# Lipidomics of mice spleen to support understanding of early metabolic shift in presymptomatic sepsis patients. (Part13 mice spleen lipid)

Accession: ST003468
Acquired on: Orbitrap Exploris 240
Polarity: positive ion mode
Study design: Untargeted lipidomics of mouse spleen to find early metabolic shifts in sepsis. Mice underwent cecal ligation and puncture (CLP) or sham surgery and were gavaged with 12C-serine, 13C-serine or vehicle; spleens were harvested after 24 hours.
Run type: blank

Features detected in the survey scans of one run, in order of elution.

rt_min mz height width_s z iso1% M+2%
15.21 990.774 6.1e5 4 2 119 -
15.21 993.264 3.0e5 4 2 73 -
15.21 994.324 1.7e5 3 - - -
15.22 1349.449 4.5e5 3 1 112 94
15.22 1348.449 3.2e5 3 - - -
15.22 1458.422 2.0e5 3 1 81 -
15.22 936.824 1.9e5 9 1 57 -
15.22 1335.417 1.7e5 3 - - -
15.22 993.318 1.5e5 3 - - -
15.23 675.590 2.9e5 5 1 44 -
15.25 670.635 1.9e5 3 - - -
15.27 841.246 1.3e6 3 2 161 -
15.27 1356.310 4.2e5 9 - - -
15.27 788.479 1.5e5 46 - - -
15.28 906.849 2.2e5 7 1 63 -
15.28 781.582 1.7e5 4 - - -
15.29 1452.463 7.8e5 3 1 128 -
15.29 1438.456 7.1e5 3 1 118 -
15.29 1411.202 3.1e5 3 1 124 -
15.29 1488.318 2.8e5 22 - - -
15.29 512.416 2.8e5 405 - - -
15.29 1432.360 2.8e5 7 1 108 104
15.29 1279.332 2.7e5 5 1 95 85
15.29 1411.661 2.5e5 3 1 120 -
15.29 1411.615 2.2e5 3 1 91 -
15.29 1411.253 2.2e5 3 1 132 -
15.29 1493.314 1.8e5 37 - - -
15.29 1414.659 1.5e5 3 - - -
15.30 1490.318 5.2e5 34 1 83 -
15.30 1189.284 3.7e5 5 1 92 69
15.30 1451.458 3.7e5 4 - - -
15.30 1188.284 3.0e5 5 - - -
15.30 1278.332 1.9e5 5 - - -
15.30 1437.446 1.7e5 3 - - -
15.31 1212.464 3.2e5 3 1 116 -
15.31 1103.792 1.7e5 4 1 69 -
15.32 1114.300 6.4e5 3 1 104 109
15.32 712.645 3.9e5 12 1 55 -
15.32 1353.389 2.9e5 3 1 95 70
15.32 1352.384 1.9e5 4 - - -
15.34 717.601 2.3e5 5 1 40 -
15.34 1483.432 1.8e5 3 - - -
15.35 1426.370 5.0e5 3 1 138 -
15.36 1027.283 3.1e5 4 2 192 -
15.36 768.709 1.5e5 9 1 52 -
15.38 994.329 2.8e5 5 1 90 85
15.42 765.094 2.1e5 3 - - -
15.43 1366.404 1.8e6 3 1 133 -
15.43 1422.466 2.3e5 3 1 132 -
15.43 510.399 1.8e5 5 - - -
15.44 1184.379 4.9e5 3 1 111 -
15.46 1112.376 9.5e5 3 1 99 98
15.48 1488.342 3.7e5 4 - - -
15.48 623.002 3.4e5 3 2 65 -
15.48 648.739 1.9e5 4 - - -
15.48 1485.204 1.6e5 3 2 90 -
15.48 1485.253 1.6e5 3 1 106 78
15.51 1064.292 3.3e5 3 2 191 -
15.52 724.717 1.4e5 7 1 54 -
15.53 1427.406 1.5e5 4 1 91 -
15.54 1230.421 2.2e6 3 1 111 -
15.54 1287.484 3.4e5 3 1 97 73
15.54 1286.483 2.5e5 3 - - -
15.54 1272.447 2.1e5 3 1 108 81
15.56 1189.317 3.6e5 4 1 102 74
15.56 1188.314 2.9e5 3 - - -
15.58 961.819 2.9e5 4 1 61 20
15.58 481.413 2.1e5 3 2 84 -
15.62 1441.423 1.4e6 4 1 111 97
15.62 1440.422 9.8e5 4 - - -
15.62 1068.350 2.1e5 4 1 105 -
15.63 1070.349 2.4e5 4 1 54 -
15.63 934.881 1.5e5 7 1 67 -
15.64 1101.802 5.5e5 4 2 129 -
15.64 1101.303 2.4e5 5 - - -
15.66 1202.335 1.9e6 4 1 117 -
15.66 1258.398 3.4e5 4 1 124 -
15.68 1186.395 5.1e5 3 1 102 109
15.73 740.676 3.6e5 7 1 55 -
15.73 779.108 2.4e5 3 2 58 -
15.73 745.629 1.9e5 7 1 54 -
15.73 796.740 1.5e5 10 - - -
15.74 1305.440 2.1e6 4 1 104 74
15.74 1304.440 1.6e6 4 - - -
15.74 1361.503 3.3e5 3 1 96 68
15.74 1360.502 2.2e5 4 - - -
15.77 1138.811 4.4e5 4 2 161 -
15.77 1263.336 2.1e5 3 1 101 79
15.77 1138.311 2.0e5 4 - - -
15.77 1262.335 1.6e5 3 - - -
15.82 637.017 2.3e5 4 2 89 -
15.83 844.740 1.4e5 6 1 65 -
15.84 1142.370 1.4e5 3 1 113 106
15.84 792.707 1.4e5 9 - - -
15.86 1276.354 1.5e6 3 1 122 -
15.86 870.754 3.6e5 6 1 64 19
15.86 1332.417 3.1e5 3 1 118 -
15.86 875.708 1.6e5 7 1 76 -
15.88 1260.412 2.9e5 4 1 113 -
15.89 901.726 3.5e5 5 1 86 -
15.89 917.702 3.0e5 5 1 57 -
15.89 754.692 1.7e5 9 - - -
15.89 752.749 1.7e5 6 1 42 -
15.89 1175.320 1.6e5 3 2 213 -
15.91 896.770 8.0e5 5 1 73 -
15.91 952.833 2.4e5 4 1 66 -
15.91 926.811 1.8e5 7 1 41 -
15.91 938.818 1.7e5 4 1 56 -
15.92 683.601 9.4e5 10 1 50 14
15.93 742.675 2.0e6 10 1 54 15
15.93 728.659 1.7e6 9 1 48 16
15.93 721.553 1.4e6 9 1 45 15
15.93 1378.458 1.1e6 3 1 117 -
15.93 741.652 2.1e5 5 - - -
15.93 1434.520 2.0e5 3 1 126 -
15.93 1421.483 1.9e5 3 1 78 46
15.94 989.848 2.2e5 5 1 85 -
15.94 726.643 1.8e5 9 1 57 -
15.95 495.930 2.1e5 3 - - -
15.95 495.428 2.0e5 3 - - -
15.95 770.709 1.4e5 14 - - -
15.98 862.770 3.6e5 4 2 133 -
15.98 862.269 2.0e5 3 - - -
16.01 898.771 5.8e5 11 - - -
16.01 903.726 3.7e5 7 1 56 18
16.01 919.702 2.3e5 11 1 60 30
16.02 1212.329 2.0e5 2 2 140 -
16.04 1217.393 1.6e5 4 1 90 65
16.05 1351.373 1.4e6 4 1 109 89
16.05 1350.372 1.0e6 4 - - -
16.05 1406.434 2.9e5 4 1 129 -
16.06 1392.399 1.8e5 3 1 130 104
16.07 768.708 5.2e5 7 1 47 -
16.07 824.770 2.7e5 8 1 56 -
16.07 1334.431 1.6e5 3 1 119 -
16.11 1452.478 6.7e5 3 1 140 -
16.12 794.723 2.9e5 7 1 40 -
16.12 820.738 2.8e5 10 - - -
16.13 900.280 9.6e5 4 2 106 -
16.13 846.755 8.0e5 5 1 56 22
16.13 899.279 4.8e5 4 - - -
16.13 851.710 4.1e5 4 1 57 18
16.13 721.579 3.8e5 296 1 55 -
16.13 867.685 2.7e5 4 1 45 -
16.13 902.819 1.8e5 7 1 78 -
16.13 825.695 1.5e5 9 1 75 -
16.14 888.801 1.6e5 4 1 66 -
16.16 872.770 2.0e6 5 1 62 23
16.16 877.726 1.0e6 5 1 58 18
16.16 893.701 6.8e5 5 1 59 27
16.16 821.743 1.9e5 10 - - -
16.17 898.786 2.2e6 5 1 66 32
16.17 919.716 8.1e5 5 1 61 24
16.17 928.833 7.8e5 5 1 60 24
16.17 940.833 4.2e5 5 1 55 34
16.17 914.818 3.6e5 5 1 67 26
16.17 876.799 1.5e5 11 - - -
16.18 903.741 1.1e6 5 1 61 22
16.18 954.848 8.9e5 4 1 63 24
16.22 1467.418 1.9e5 3 1 97 -
16.23 1425.392 1.2e6 4 1 115 93
16.23 1424.391 8.1e5 4 - - -
16.23 787.678 2.4e5 8 - - -
16.23 1480.455 2.3e5 3 1 128 -
16.24 782.723 4.2e5 9 1 58 20
16.24 1286.849 1.5e5 3 2 159 -
16.26 936.289 6.2e5 3 2 170 -
16.27 808.739 2.2e5 7 1 58 -
16.32 931.758 1.8e5 8 1 60 -
16.33 926.807 2.9e5 14 1 63 22
16.33 1324.359 1.6e5 3 2 148 -
16.36 745.261 2.0e5 7 - - -
16.36 521.328 1.7e5 42 - - -
16.36 856.305 1.5e5 9 - - -
16.36 811.104 1.5e5 4 - - -
16.36 817.611 1.4e5 7 - - -
16.36 753.062 1.4e5 15 - - -
16.37 1137.321 1.9e6 3 2 216 -
16.37 884.855 1.0e6 4 - - -
16.37 902.741 3.5e5 3 1 47 -
16.37 723.535 2.7e5 54 1 63 -
16.37 628.500 1.9e5 7 - - -
16.37 720.537 1.8e5 5 - - -
16.37 662.497 1.8e5 3 3 81 -
16.37 759.568 1.8e5 9 - - -
16.37 919.731 1.7e5 3 1 79 -
16.37 570.547 1.6e5 3 - - -
16.38 833.748 1.1e6 4 - - -
16.38 202.078 1.1e6 7 1 17 -
16.38 856.819 8.9e5 3 - - -
16.38 855.814 8.0e5 3 - - -
16.38 870.835 7.6e5 3 - - -
16.38 973.298 7.3e5 3 2 142 -
16.38 849.722 4.9e5 4 - - -
16.38 899.876 4.8e5 4 1 69 -
16.38 913.894 3.5e5 4 1 81 -
16.38 838.785 2.8e5 7 1 47 -
16.38 790.584 2.6e5 4 - - -
16.38 203.086 2.5e5 5 - - -
16.38 764.574 2.1e5 305 - - -
16.38 892.713 2.0e5 3 - - -
16.38 964.711 2.0e5 5 1 51 -
16.38 602.448 1.9e5 5 - - -
16.38 843.814 1.8e5 3 - - -
16.38 774.564 1.7e5 8 - - -
16.38 770.566 1.6e5 7 - - -
16.38 851.782 1.5e5 7 - - -
16.38 758.666 1.4e5 35 - - -
16.39 796.739 1.1e6 6 1 57 19
16.39 1498.410 3.7e5 3 1 121 -
16.39 804.490 2.6e5 226 - - -
16.39 716.521 1.5e5 7 - - -
16.40 852.801 6.2e5 5 1 46 32
16.40 801.693 5.1e5 5 1 51 -
16.40 822.755 4.7e5 7 1 68 -
16.40 817.668 2.4e5 5 - - -
16.40 868.645 1.7e5 11 - - -
16.40 778.916 1.5e5 7 - - -
16.40 748.546 1.4e5 7 - - -
16.41 853.729 6.9e5 7 1 59 19
16.42 848.770 1.3e6 5 1 58 19
16.42 904.832 6.3e5 5 1 67 23
16.42 869.699 3.2e5 5 1 63 -
16.42 890.816 2.5e5 5 1 68 -
16.42 878.816 2.4e5 7 - - -
16.42 827.710 2.2e5 9 1 53 -
16.44 930.848 1.7e6 4 1 58 22
16.44 879.741 1.7e6 4 1 66 19
16.44 956.864 1.1e6 5 1 74 27
16.44 895.715 1.0e6 4 1 63 24
16.44 916.833 7.1e5 4 1 61 24
16.44 1361.367 1.6e5 3 2 92 -
16.45 905.757 1.3e6 4 1 63 21
16.45 921.731 7.6e5 4 1 62 31
16.45 942.849 4.8e5 4 1 62 34
16.45 928.834 3.2e5 4 1 64 -
16.47 1174.331 1.2e6 3 - - -
16.47 926.814 1.4e5 5 1 87 -
16.50 1010.808 7.7e5 3 2 136 -
16.50 1010.307 3.6e5 4 - - -
16.54 810.755 5.6e5 9 1 56 16
16.54 866.818 3.3e5 9 1 56 18
16.55 815.710 3.1e5 8 1 63 20
16.55 831.685 1.5e5 8 1 57 -
16.57 1211.340 8.0e5 3 2 234 -
16.60 954.833 1.5e5 8 1 71 -
16.61 1047.317 3.1e5 3 2 196 -
16.67 1248.350 6.3e5 3 2 209 -
16.69 876.801 1.7e6 5 1 59 24
16.69 850.786 1.1e6 5 1 61 -
16.69 881.757 8.7e5 5 1 54 22
16.69 829.726 8.5e5 5 1 50 20
16.69 855.742 5.5e5 5 1 52 19
16.69 897.731 3.9e5 5 1 66 28
16.69 871.715 2.9e5 5 1 50 -
16.69 892.832 2.1e5 5 1 70 -
16.70 824.770 1.6e6 5 1 54 16
16.70 902.817 1.4e6 5 1 63 -
16.70 880.833 9.6e5 5 1 56 19
16.70 932.864 9.1e5 5 1 64 21
16.70 958.880 6.6e5 5 1 66 26
16.70 907.773 6.6e5 5 1 62 22
16.70 906.848 5.9e5 5 1 61 22
16.70 866.818 3.8e5 6 1 57 23
16.70 845.700 3.7e5 5 1 65 20
16.70 923.746 3.3e5 5 1 73 26
16.70 918.849 3.2e5 5 1 72 23
16.70 944.865 2.9e5 5 1 70 -
16.70 930.847 1.9e5 5 1 52 -
16.71 928.832 1.7e5 4 1 60 -
16.72 1084.326 2.4e5 3 2 210 -
16.76 1285.860 1.1e6 3 2 168 -
16.76 1285.360 4.1e5 3 - - -
16.82 1121.335 1.6e5 3 2 215 -
16.83 843.742 2.0e5 7 1 72 -
16.85 838.786 4.9e5 8 1 48 21
16.85 894.849 3.9e5 5 1 68 32
16.85 1322.370 2.9e5 3 2 244 -
16.87 680.634 8.2e5 4 1 49 15
16.87 548.504 2.9e5 7 - - -
16.88 1332.317 8.4e5 4 - - -
16.88 1354.252 6.8e5 5 1 94 51
16.88 1026.996 5.0e5 3 1 65 28
16.88 1316.295 3.9e5 3 1 98 54
16.88 1337.257 3.6e5 5 - - -
16.88 696.608 3.2e5 5 1 49 -
16.88 700.597 3.2e5 78 1 29 -
16.88 703.709 1.7e5 3 - - -
16.89 774.691 2.3e5 218 1 29 -
16.92 1359.878 5.7e5 3 2 145 -
16.92 1359.379 1.8e5 3 - - -
16.97 852.802 8.4e5 5 1 56 21
16.97 908.864 6.0e5 4 1 54 16
16.97 857.757 4.8e5 5 1 57 24
16.97 878.817 3.7e5 5 1 67 -
16.97 904.832 2.6e5 5 1 79 -
16.97 934.879 2.3e5 5 1 61 21
16.97 873.731 2.0e5 5 1 71 -
16.97 960.896 1.5e5 5 1 67 -
16.97 909.788 1.5e5 5 1 60 -
16.98 883.772 2.1e5 5 1 62 -
17.00 1396.888 4.4e5 3 2 159 -
17.01 1195.855 1.8e5 3 2 163 -
17.09 866.817 1.7e5 7 - - -
17.22 880.833 6.1e5 5 1 62 22
17.22 885.789 3.2e5 5 1 69 19
17.22 901.762 1.6e5 5 1 56 -
17.22 922.881 1.5e5 5 1 54 -
17.23 936.896 3.6e5 5 1 68 29
17.46 964.927 2.5e5 5 1 70 22
17.46 913.820 1.8e5 5 1 61 -
17.47 908.864 3.8e5 5 1 63 21
17.67 936.895 1.9e5 7 1 66 -
17.99 1072.301 1.7e5 5 1 71 -
17.99 1147.328 1.5e5 5 - - -
18.06 740.556 1.4e5 12 - - -
18.21 710.395 1.7e5 260 - - -
18.49 817.609 1.4e5 14 - - -
18.81 338.342 1.6e5 249 - - -
18.90 459.362 1.8e5 201 - - -
18.99 487.393 1.6e5 136 - - -
19.07 810.604 2.0e5 42 - - -
19.09 371.240 4.0e5 257 - - -
19.10 473.377 2.3e5 162 - - -
19.49 752.563 1.8e5 101 - - -
19.81 245.100 1.5e5 261 - - -
19.92 228.105 7.7e5 184 - - -
20.26 839.625 1.4e5 97 - - -
20.64 701.527 1.5e5 27 - - -
20.77 294.939 1.5e5 116 - - -
20.86 243.942 2.1e5 200 - - -
20.88 811.105 1.4e5 53 - - -
20.93 277.910 1.4e5 43 - - -
20.95 216.923 3.5e5 186 - - -
20.98 217.105 3.6e5 22 - - -
20.98 332.331 2.2e5 7 - - -
20.98 420.885 1.8e5 18 - - -
20.99 360.363 1.6e6 147 1 26 3
20.99 261.131 1.5e5 25 - - -
20.99 284.331 1.4e5 5 - - -
21.00 295.957 5.3e5 49 - - -
21.00 488.301 2.4e5 3 - - -
21.00 310.009 1.5e5 120 - - -
21.01 362.926 4.6e5 7 - - -
21.01 498.901 3.4e5 7 - - -
21.01 408.919 3.3e5 7 1 16 14
21.01 346.010 1.6e5 9 - - -
21.01 340.932 1.5e5 7 - - -
21.01 281.905 1.4e5 7 - - -
21.02 226.952 1.4e6 7 1 5 -
21.02 430.914 6.7e5 6 1 7 -
21.02 272.944 5.0e5 7 1 14 17
21.02 566.889 3.4e5 5 - - -
21.02 395.411 3.4e5 3 1 23 -
21.02 634.876 2.8e5 5 - - -
21.02 279.179 2.4e5 6 - - -
21.02 702.864 2.2e5 5 - - -
21.02 476.907 1.8e5 6 1 22 -
21.02 612.882 1.7e5 6 1 18 -
21.02 446.888 1.6e5 6 - - -
21.02 304.896 1.6e5 13 - - -
21.02 770.851 1.4e5 5 - - -
21.02 257.197 1.4e5 10 - - -
21.03 424.897 3.4e5 9 - - -
21.03 242.925 3.0e5 6 - - -
21.03 492.884 2.5e5 7 - - -
21.03 560.871 2.1e5 7 - - -
21.03 544.894 1.6e5 7 1 25 -
21.05 628.859 1.7e5 6 - - -
21.05 696.846 1.5e5 5 1 29 -
21.06 288.922 8.1e5 13 1 5 -
21.06 220.935 1.9e5 17 - - -
21.06 356.909 1.6e5 9 - - -
21.13 488.301 2.0e5 3 - - -
21.13 415.212 1.6e5 3 - - -
21.19 418.880 1.5e5 21 - - -
